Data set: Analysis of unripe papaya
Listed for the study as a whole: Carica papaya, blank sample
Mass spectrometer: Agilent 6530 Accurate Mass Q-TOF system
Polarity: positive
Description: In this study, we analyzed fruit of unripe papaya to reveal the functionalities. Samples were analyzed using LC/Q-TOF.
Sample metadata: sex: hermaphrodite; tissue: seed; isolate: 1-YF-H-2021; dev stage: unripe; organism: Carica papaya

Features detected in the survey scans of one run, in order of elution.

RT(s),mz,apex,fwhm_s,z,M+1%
995,247.186,1.2e3,7,-,-
995,182.973,1.2e3,3,-,-
997,143.000,2.4e3,9,-,-
998,111.010,2.7e3,5,-,-
998,151.082,1.2e3,5,-,-
999,223.988,1.7e3,21,-,-
999,149.952,2.0e3,30,-,-
1000,922.009,1.4e3,5,-,-
1001,198.939,1.2e3,8,-,-
1002,245.185,1.9e3,5,-,-
1003,140.954,1.4e3,21,-,-
1003,158.001,1.2e3,1,-,-
1005,238.069,3.2e3,4,1,19
1005,152.038,1.3e3,7,-,-
1007,158.964,2.7e3,4,-,-
1007,491.346,2.1e3,6,-,-
1008,182.972,1.4e3,3,-,-
1008,291.085,3.6e3,3,-,-
1009,143.001,2.4e3,94,-,-
1009,491.352,1.2e3,2,-,-
1011,193.143,1.7e3,12,-,-
1012,84.960,3.3e3,475,-,-
1012,223.989,1.3e3,2,-,-
1013,246.178,1.2e3,2,-,-
1015,158.965,2.7e3,8,-,-
1015,151.950,1.3e3,16,-,-
1015,97.968,1.8e3,45,-,-
1016,477.315,1.4e3,1,-,-
1019,158.964,2.9e3,12,-,-
1021,158.001,1.3e3,9,-,-
1022,152.037,1.3e3,6,-,-
1023,149.952,2.1e3,54,-,-
1024,182.972,1.4e3,4,-,-
1024,267.177,1.2e3,8,-,-
1025,223.988,1.6e3,22,-,-
1027,329.135,3.4e3,3,1,21
1027,150.050,1.4e3,7,-,-
1028,334.087,1.6e3,4,-,-
1028,329.131,2.5e3,2,-,-
1028,492.349,2.9e3,4,1,34
